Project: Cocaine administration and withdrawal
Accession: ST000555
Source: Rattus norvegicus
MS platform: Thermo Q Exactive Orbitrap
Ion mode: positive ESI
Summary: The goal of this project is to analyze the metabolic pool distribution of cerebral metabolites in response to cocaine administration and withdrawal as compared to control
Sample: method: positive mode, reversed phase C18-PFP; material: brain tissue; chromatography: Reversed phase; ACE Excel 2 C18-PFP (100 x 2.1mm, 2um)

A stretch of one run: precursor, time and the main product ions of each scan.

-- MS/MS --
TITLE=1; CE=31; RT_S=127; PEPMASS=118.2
mass/charge | norm. int.
100.1 | 1.3
72.1 | 100.0

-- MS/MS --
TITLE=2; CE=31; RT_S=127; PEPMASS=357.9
mass/charge | norm. int.
349.2 | 3.4
348.1 | 5.9
341.0 | 5.7
340.1 | 11.3
339.2 | 11.5
329.3 | 3.7
326.1 | 10.2
322.2 | 3.7
316.1 | 3.9
315.2 | 5.0
313.1 | 3.4
312.3 | 6.5
311.1 | 11.9
299.2 | 3.1
298.1 | 8.3
297.2 | 4.9
287.2 | 3.9
274.3 | 3.4
271.2 | 7.3
270.2 | 3.8
269.1 | 20.4
268.0 | 3.3
267.1 | 3.9
244.1 | 4.6
243.1 | 3.5
209.1 | 4.9
196.1 | 100.0
137.0 | 3.1

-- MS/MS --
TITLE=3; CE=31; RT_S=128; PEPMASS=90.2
mass/charge | norm. int.
90.2 | 2.2
73.1 | 5.0
72.1 | 100.0
62.2 | 35.1
61.5 | 35.7
59.2 | 1.3
58.3 | 2.6
57.2 | 2.3

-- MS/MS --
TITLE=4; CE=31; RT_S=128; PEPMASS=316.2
mass/charge | norm. int.
271.1 | 13.8
270.1 | 100.0

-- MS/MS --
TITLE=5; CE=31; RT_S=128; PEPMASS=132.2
mass/charge | norm. int.
86.1 | 100.0

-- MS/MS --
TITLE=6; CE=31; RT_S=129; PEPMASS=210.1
mass/charge | norm. int.
193.1 | 41.7
192.1 | 100.0
191.2 | 27.9

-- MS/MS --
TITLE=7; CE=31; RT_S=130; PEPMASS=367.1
mass/charge | norm. int.
349.1 | 100.0
331.1 | 11.7
271.1 | 4.2
229.1 | 12.6

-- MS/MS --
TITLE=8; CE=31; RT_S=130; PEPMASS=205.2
mass/charge | norm. int.
188.1 | 100.0

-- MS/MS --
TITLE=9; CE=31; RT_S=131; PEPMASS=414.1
mass/charge | norm. int.
210.1 | 100.0
206.2 | 1.2
205.1 | 90.6
193.2 | 7.5
192.1 | 17.3
191.2 | 5.5
188.1 | 30.8
146.2 | 2.7

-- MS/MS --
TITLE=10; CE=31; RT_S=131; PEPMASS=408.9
mass/charge | norm. int.
205.1 | 100.0
188.1 | 29.7
146.1 | 2.4

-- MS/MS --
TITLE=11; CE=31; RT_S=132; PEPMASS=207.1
mass/charge | norm. int.
190.1 | 13.5
189.0 | 100.0

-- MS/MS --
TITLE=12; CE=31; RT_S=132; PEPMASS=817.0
mass/charge | norm. int.
806.7 | 19.7
800.0 | 29.8
799.2 | 78.2
798.1 | 100.0
796.9 | 38.0
794.5 | 60.7
790.6 | 33.6
789.6 | 45.9
787.8 | 25.2
776.6 | 37.3
774.6 | 45.7
773.4 | 28.0
751.6 | 23.8
742.0 | 22.2
741.1 | 18.8
738.1 | 15.2
735.7 | 34.1
719.2 | 15.6
714.2 | 39.6
707.4 | 18.2
706.7 | 21.7
653.6 | 16.2
635.4 | 15.7
613.3 | 33.3
612.1 | 15.8
595.5 | 24.2
574.2 | 18.1
520.4 | 14.3

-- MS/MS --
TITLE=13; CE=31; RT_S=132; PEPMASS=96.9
mass/charge | norm. int.
53.2 | 100.0

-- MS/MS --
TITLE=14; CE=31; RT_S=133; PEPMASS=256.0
mass/charge | norm. int.
239.2 | 100.0

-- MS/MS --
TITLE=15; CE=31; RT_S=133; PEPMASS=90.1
mass/charge | norm. int.
90.1 | 3.5
73.2 | 2.9
72.1 | 100.0
62.5 | 1.0
61.8 | 83.0
60.7 | 7.1
59.3 | 1.1
58.2 | 1.9

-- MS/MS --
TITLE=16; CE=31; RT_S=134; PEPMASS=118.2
mass/charge | norm. int.
72.2 | 100.0

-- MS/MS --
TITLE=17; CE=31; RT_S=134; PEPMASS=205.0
mass/charge | norm. int.
188.1 | 100.0
186.1 | 1.0

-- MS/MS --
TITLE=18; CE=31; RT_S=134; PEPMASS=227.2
mass/charge | norm. int.
210.2 | 1.5
209.2 | 100.0
117.2 | 1.6
100.2 | 4.2

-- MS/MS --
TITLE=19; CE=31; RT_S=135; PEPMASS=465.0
mass/charge | norm. int.
457.9 | 1.1
457.1 | 3.3
452.9 | 31.9
452.2 | 2.1
447.3 | 4.4
446.3 | 5.5
445.1 | 3.1
444.2 | 100.0
438.0 | 4.4
428.3 | 2.0
425.7 | 1.4
415.2 | 1.4
409.4 | 7.1
401.6 | 2.1
400.3 | 2.7
396.1 | 4.0
395.3 | 4.0
392.0 | 1.5
391.2 | 2.4
359.8 | 1.5
337.7 | 1.1
317.4 | 4.0
304.1 | 3.2
286.1 | 3.2
190.1 | 1.2
189.1 | 11.2
161.1 | 3.9
143.2 | 1.8

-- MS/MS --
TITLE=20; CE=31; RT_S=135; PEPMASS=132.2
mass/charge | norm. int.
86.3 | 100.0

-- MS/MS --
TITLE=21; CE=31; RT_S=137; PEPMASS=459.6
mass/charge | norm. int.
459.8 | 8.2
451.4 | 6.2
450.5 | 100.0
446.0 | 58.7
444.2 | 3.8
443.2 | 40.6
441.6 | 2.9
439.7 | 3.3
438.3 | 2.5
427.2 | 22.7
421.5 | 2.8
416.3 | 2.4
413.2 | 4.9
412.3 | 12.2
395.3 | 5.1
394.2 | 2.5
393.3 | 2.5
377.2 | 12.7
369.1 | 2.1
368.1 | 56.1
362.2 | 2.9
358.3 | 3.0
349.3 | 4.2
341.4 | 2.4
226.2 | 3.4
186.2 | 2.1
157.2 | 2.7
156.2 | 60.0

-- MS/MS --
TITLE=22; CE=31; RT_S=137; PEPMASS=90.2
mass/charge | norm. int.
90.0 | 1.3
72.0 | 100.0
62.2 | 41.4
61.4 | 22.1
60.4 | 4.3
59.2 | 1.1
58.2 | 1.3

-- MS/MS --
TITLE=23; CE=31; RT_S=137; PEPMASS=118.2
mass/charge | norm. int.
72.1 | 100.0

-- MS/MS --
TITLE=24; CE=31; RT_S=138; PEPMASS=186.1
mass/charge | norm. int.
171.2 | 4.7
170.1 | 18.6
169.1 | 77.8
168.2 | 54.8
167.1 | 100.0
158.2 | 6.6
157.1 | 21.5
154.0 | 5.1
153.1 | 4.9
151.1 | 7.7
149.2 | 5.7
143.1 | 5.9
142.2 | 4.6
141.1 | 7.0
140.2 | 11.1
139.2 | 17.0
138.2 | 5.9
129.2 | 5.4
127.2 | 3.1
126.1 | 9.4
125.2 | 5.6
123.2 | 15.6
120.2 | 4.0
111.2 | 5.0
110.1 | 57.1
97.2 | 3.3
95.1 | 3.7
85.2 | 3.7

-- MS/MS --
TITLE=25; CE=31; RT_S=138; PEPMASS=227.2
mass/charge | norm. int.
210.2 | 2.2
209.2 | 100.0
117.2 | 2.2
100.1 | 6.0

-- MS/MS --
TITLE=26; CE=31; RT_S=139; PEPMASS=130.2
mass/charge | norm. int.
130.2 | 50.6
112.2 | 2.2
102.1 | 1.9
84.1 | 3.2
75.1 | 3.6
74.1 | 100.0
57.2 | 16.1

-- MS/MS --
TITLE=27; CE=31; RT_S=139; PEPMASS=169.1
mass/charge | norm. int.
153.0 | 2.2
152.1 | 11.6
151.1 | 100.0
150.2 | 10.2
141.1 | 35.7
140.3 | 3.9
137.0 | 19.7
133.2 | 1.8
127.2 | 1.1
126.2 | 1.7
125.0 | 1.7
124.1 | 2.0
123.1 | 15.7
122.2 | 1.4
111.2 | 1.2
109.1 | 3.8
107.2 | 8.3
95.1 | 1.5
81.2 | 1.1

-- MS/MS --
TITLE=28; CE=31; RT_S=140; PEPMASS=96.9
mass/charge | norm. int.
97.0 | 13.5
79.1 | 94.8
75.1 | 7.8
69.1 | 100.0
67.2 | 14.5
55.1 | 20.9

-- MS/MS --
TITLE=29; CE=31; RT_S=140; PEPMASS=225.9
mass/charge | norm. int.
217.7 | 7.3
211.0 | 7.3
210.1 | 8.8
209.1 | 100.0
208.1 | 38.4
207.2 | 37.4
198.2 | 8.1
197.1 | 30.4
194.0 | 25.1
193.1 | 18.6
189.1 | 5.3
183.1 | 20.7
182.1 | 27.0
181.0 | 18.3
180.2 | 13.1
178.9 | 16.8
169.2 | 23.6
167.1 | 4.4
166.1 | 21.8
165.1 | 15.2
154.2 | 6.9
151.2 | 4.3
147.1 | 12.9
133.2 | 10.3
130.3 | 3.7
124.0 | 3.6
105.1 | 22.0
100.2 | 6.8

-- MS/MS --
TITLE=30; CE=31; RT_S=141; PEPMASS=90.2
mass/charge | norm. int.
90.2 | 3.5
73.0 | 2.2
72.1 | 100.0
62.0 | 54.0
61.3 | 16.7
59.0 | 2.9
58.2 | 2.3
57.2 | 2.1

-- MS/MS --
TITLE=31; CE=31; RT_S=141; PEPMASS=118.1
mass/charge | norm. int.
72.1 | 100.0

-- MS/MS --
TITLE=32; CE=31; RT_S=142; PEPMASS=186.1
mass/charge | norm. int.
170.1 | 17.9
169.0 | 91.2
168.1 | 41.6
167.1 | 100.0
158.2 | 11.0
157.2 | 26.4
154.1 | 5.4
153.1 | 7.0
151.1 | 10.6
150.2 | 4.8
149.1 | 8.2
143.1 | 9.0
142.1 | 3.0
141.0 | 5.1
140.2 | 17.7
139.2 | 21.4
138.2 | 6.0
130.1 | 3.0
129.2 | 4.9
127.2 | 3.3
126.1 | 8.3
125.2 | 6.5
124.4 | 3.2
123.3 | 19.5
111.2 | 9.0
110.1 | 58.8
97.1 | 3.1
85.2 | 5.3

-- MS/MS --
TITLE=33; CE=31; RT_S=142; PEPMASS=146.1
mass/charge | norm. int.
146.1 | 3.3
129.1 | 6.2
128.1 | 18.7
127.0 | 87.2
118.2 | 3.4
117.2 | 1.7
113.3 | 1.1
103.2 | 4.0
102.1 | 1.6
101.1 | 1.0
100.2 | 7.1
99.1 | 14.2
86.2 | 16.2
85.1 | 100.0

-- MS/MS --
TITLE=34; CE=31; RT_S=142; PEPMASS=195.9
mass/charge | norm. int.
181.7 | 1.7
179.1 | 1.9
178.1 | 5.0
177.1 | 5.7
167.1 | 1.6
164.0 | 100.0
154.1 | 1.8
153.1 | 2.4
151.0 | 3.9
149.1 | 1.2
137.2 | 1.1
133.2 | 1.9
89.1 | 1.9
70.2 | 1.3

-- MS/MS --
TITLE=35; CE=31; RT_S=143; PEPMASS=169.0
mass/charge | norm. int.
152.1 | 3.0
151.1 | 100.0
150.3 | 11.4
141.1 | 31.6
140.1 | 3.1
137.0 | 23.3
136.1 | 2.0
133.2 | 1.6
127.2 | 1.3
126.2 | 1.8
125.1 | 1.9
123.2 | 14.3
122.2 | 1.7
111.1 | 1.6
109.1 | 4.8
107.1 | 9.5
95.2 | 1.5
81.2 | 1.2

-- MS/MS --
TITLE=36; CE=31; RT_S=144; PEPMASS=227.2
mass/charge | norm. int.
210.2 | 5.2
209.2 | 100.0
117.1 | 2.1
100.2 | 6.7

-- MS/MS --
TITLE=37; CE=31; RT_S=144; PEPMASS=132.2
mass/charge | norm. int.
114.0 | 1.4
86.1 | 100.0

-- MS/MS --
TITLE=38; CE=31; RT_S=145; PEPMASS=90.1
mass/charge | norm. int.
90.2 | 3.8
73.2 | 6.2
72.1 | 100.0
62.1 | 55.6
61.5 | 35.0
60.3 | 2.2
59.2 | 1.2
58.0 | 1.4

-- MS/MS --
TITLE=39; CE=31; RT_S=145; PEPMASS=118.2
mass/charge | norm. int.
100.1 | 1.2
72.1 | 100.0

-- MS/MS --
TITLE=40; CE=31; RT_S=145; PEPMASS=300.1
mass/charge | norm. int.
283.1 | 100.0

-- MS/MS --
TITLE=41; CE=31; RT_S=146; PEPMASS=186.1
mass/charge | norm. int.
170.0 | 30.2
169.0 | 93.0
168.3 | 56.0
167.1 | 100.0
159.1 | 3.9
158.2 | 5.9
157.1 | 25.8
154.1 | 6.2
153.1 | 5.8
151.1 | 15.1
150.1 | 3.6
149.1 | 9.9
143.1 | 10.5
142.3 | 4.6
141.1 | 8.0
140.1 | 26.5
139.1 | 19.6
138.1 | 5.0
127.2 | 3.3
126.2 | 12.6
125.2 | 3.1
123.3 | 25.4
111.1 | 5.6
110.1 | 58.2
107.2 | 4.3
85.2 | 6.6
77.1 | 3.0
71.2 | 3.4

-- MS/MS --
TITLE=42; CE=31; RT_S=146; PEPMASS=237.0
mass/charge | norm. int.
205.1 | 1.7
162.0 | 100.0

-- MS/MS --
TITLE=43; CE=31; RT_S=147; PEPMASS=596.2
mass/charge | norm. int.
586.0 | 1.1
584.3 | 1.6
583.4 | 2.5
575.3 | 2.0
567.7 | 1.5
561.5 | 1.2
558.7 | 1.1
542.5 | 3.1
528.0 | 1.6
526.6 | 3.6
525.9 | 16.4
503.0 | 8.5
502.0 | 84.1
493.0 | 14.5
489.0 | 5.3
488.0 | 47.2
484.4 | 1.3
479.4 | 1.1
460.6 | 100.0
453.4 | 1.6
452.4 | 20.5
444.5 | 1.2
443.4 | 2.0
403.9 | 4.6
394.7 | 4.3
386.1 | 1.4
380.7 | 1.9
341.4 | 3.4

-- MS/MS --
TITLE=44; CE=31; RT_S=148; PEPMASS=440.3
mass/charge | norm. int.
422.2 | 1.5
393.7 | 1.7
267.2 | 2.1
224.2 | 12.4
223.1 | 100.0
206.2 | 1.8
194.2 | 3.4
188.1 | 1.2
176.1 | 1.7
153.2 | 2.3
152.2 | 32.7
135.0 | 4.1

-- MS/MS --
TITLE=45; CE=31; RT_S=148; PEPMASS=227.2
mass/charge | norm. int.
210.2 | 2.6
209.2 | 100.0
117.2 | 1.9
100.2 | 5.7

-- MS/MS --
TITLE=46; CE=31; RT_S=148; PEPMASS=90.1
mass/charge | norm. int.
90.2 | 1.6
73.1 | 2.4
72.0 | 100.0
61.9 | 74.3
60.6 | 5.9
59.3 | 1.4
58.6 | 3.2

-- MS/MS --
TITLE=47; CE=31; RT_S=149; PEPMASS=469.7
mass/charge | norm. int.
457.6 | 31.6
451.7 | 2.2
450.3 | 1.0
448.9 | 100.0
447.4 | 1.1
446.3 | 5.4
444.1 | 1.4
442.8 | 3.9
429.6 | 1.2
428.4 | 1.4
425.8 | 1.3
417.1 | 1.3
416.3 | 5.3
409.0 | 2.1
407.4 | 3.3
402.4 | 7.5
401.4 | 1.3
398.4 | 2.0
359.7 | 1.1
344.9 | 1.9
317.4 | 2.1
304.2 | 2.6
286.1 | 3.5
189.1 | 9.1
161.1 | 3.9
143.1 | 1.1

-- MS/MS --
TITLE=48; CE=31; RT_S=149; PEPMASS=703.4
mass/charge | norm. int.
694.6 | 100.0
688.4 | 15.6
686.5 | 12.6
685.6 | 51.6
681.6 | 22.6
677.2 | 18.0
673.2 | 13.3
672.5 | 8.5
653.0 | 9.3
647.1 | 55.1
639.0 | 11.0
638.1 | 55.4
629.6 | 16.0
628.8 | 27.8
620.0 | 9.3
609.6 | 43.5
600.7 | 10.1
575.4 | 17.1
572.2 | 12.6
557.3 | 14.3
553.0 | 11.0
552.0 | 95.3
543.1 | 28.3
534.6 | 9.1
446.2 | 15.9
428.3 | 8.9
426.1 | 8.8
317.3 | 13.4

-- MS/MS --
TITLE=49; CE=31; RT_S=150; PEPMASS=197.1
mass/charge | norm. int.
180.2 | 3.0
179.0 | 100.0
178.2 | 10.9
169.2 | 14.4
165.0 | 2.9
164.0 | 10.7
152.2 | 1.6
151.1 | 8.7
150.1 | 1.4
141.2 | 1.9
124.2 | 3.1
70.1 | 3.3

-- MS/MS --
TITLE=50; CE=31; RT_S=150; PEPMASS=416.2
mass/charge | norm. int.
399.0 | 100.0
353.1 | 1.2
343.1 | 4.1
340.2 | 1.5

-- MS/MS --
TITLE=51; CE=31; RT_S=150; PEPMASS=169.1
mass/charge | norm. int.
151.1 | 100.0
